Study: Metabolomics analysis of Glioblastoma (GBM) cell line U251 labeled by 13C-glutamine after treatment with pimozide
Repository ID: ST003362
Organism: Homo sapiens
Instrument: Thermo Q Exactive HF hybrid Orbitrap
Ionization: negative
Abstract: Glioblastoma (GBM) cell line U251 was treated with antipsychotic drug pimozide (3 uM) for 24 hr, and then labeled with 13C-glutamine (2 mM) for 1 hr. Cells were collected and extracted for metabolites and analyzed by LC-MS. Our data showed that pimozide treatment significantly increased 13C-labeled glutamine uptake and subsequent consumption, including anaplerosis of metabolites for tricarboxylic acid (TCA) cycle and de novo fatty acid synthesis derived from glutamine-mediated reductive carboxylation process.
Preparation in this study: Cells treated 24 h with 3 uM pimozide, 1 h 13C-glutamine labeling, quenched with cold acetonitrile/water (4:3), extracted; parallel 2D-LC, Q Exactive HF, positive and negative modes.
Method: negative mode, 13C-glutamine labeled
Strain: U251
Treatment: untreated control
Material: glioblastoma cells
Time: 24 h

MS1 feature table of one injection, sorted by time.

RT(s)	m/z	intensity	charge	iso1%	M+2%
92	214.951	6.8e5	-	-	-
92	74.024	6.4e5	-	-	-
92	526.999	4.1e5	-	-	-
92	274.927	3.6e5	-	-	-
92	252.945	3.3e5	-	-	-
92	332.981	3.2e5	-	-	-
92	559.939	2.7e5	-	-	-
92	699.967	1.8e5	-	-	-
92	216.968	1.2e6	-	-	-
92	218.965	4.2e5	-	-	-
92	250.928	3.4e5	-	-	-
92	641.940	2.2e5	-	-	-
92	232.942	1.8e5	-	-	-
92	203.008	1.6e5	-	-	-
92	290.971	1.6e5	-	-	-
93	270.913	5.1e5	-	-	-
93	276.923	2.3e5	-	-	-
93	272.909	3.6e5	-	-	-
93	304.061	1.6e5	-	-	-
93	456.066	2.1e5	-	-	-
94	230.010	1.7e5	-	-	-
94	162.023	9.9e5	-	-	-
94	565.948	3.2e5	-	-	-
94	219.981	2.9e5	-	-	-
94	248.976	2.0e5	-	-	-
94	380.003	1.5e6	1	11	35
94	173.009	5.1e5	-	-	-
94	437.961	2.9e5	-	-	-
94	439.959	2.3e5	-	-	-
94	420.021	2.2e5	-	-	-
94	360.971	2.1e5	-	-	-
94	204.088	2.0e5	-	-	-
94	623.906	1.8e5	-	-	-
94	194.030	8.2e5	-	-	-
94	390.031	5.7e5	1	8	-
94	438.082	2.5e5	1	15	-
94	177.022	2.0e5	-	-	-
95	304.034	4.6e5	-	-	-
95	563.917	2.9e5	-	-	-
95	507.957	4.4e5	1	10	-
95	515.991	3.6e5	1	9	-
95	545.978	3.6e5	-	-	-
95	238.094	3.4e5	-	-	-
95	233.078	2.9e5	-	-	-
95	299.099	2.4e5	-	-	-
95	499.954	1.8e5	-	-	-
95	211.001	1.0e6	1	5	-
95	494.009	5.3e5	1	17	-
95	157.025	4.8e5	-	-	-
96	161.039	3.1e5	-	-	-
96	113.036	2.0e5	-	-	-
96	257.006	1.7e5	-	-	-
96	567.961	1.6e5	-	-	-
96	126.020	1.5e6	1	6	-
96	149.047	5.4e5	-	-	-
96	201.989	3.8e5	-	-	-
96	131.036	2.3e5	-	-	-
96	304.115	5.0e5	1	15	-
96	127.001	3.5e5	-	-	-
96	318.094	2.7e5	1	11	-
96	309.131	1.8e5	-	-	-
96	180.042	2.9e5	-	-	-
97	296.890	1.9e5	-	-	-
97	220.871	1.7e5	-	-	-
97	268.801	4.6e5	-	-	-
97	270.798	2.8e5	-	-	-
97	266.803	2.7e5	-	-	-
97	136.863	2.4e5	-	-	-
97	134.009	1.9e5	-	-	-
97	238.931	3.3e5	-	-	-
97	212.887	3.2e5	-	-	-
97	154.881	2.6e5	-	-	-
97	208.845	2.3e5	-	-	-
97	171.078	2.2e5	-	-	-
97	231.003	1.9e5	-	-	-
97	158.847	7.2e5	-	-	-
97	210.842	3.0e5	-	-	-
97	376.100	2.4e5	-	-	-
97	228.903	2.4e5	-	-	-
97	118.931	2.2e5	-	-	-
97	278.829	1.9e5	-	-	-
97	163.025	1.6e5	-	-	-
97	132.868	6.4e5	-	-	-
97	201.802	5.5e5	-	-	-
97	205.840	4.3e5	-	-	-
97	170.944	3.6e5	-	-	-
97	248.960	2.9e5	-	-	-
97	286.861	1.7e5	-	-	-
97	306.919	1.6e5	-	-	-
97	217.083	1.5e6	1	8	-
97	180.973	5.7e5	-	-	-
97	207.837	4.1e5	-	-	-
97	239.065	4.1e5	-	-	-
97	190.928	2.6e5	-	-	-
97	214.884	2.2e5	-	-	-
97	218.874	1.7e5	-	-	-
97	230.900	1.6e5	-	-	-
97	114.990	1.6e5	-	-	-
97	180.900	1.6e5	-	-	-
98	161.009	1.6e6	1	6	-
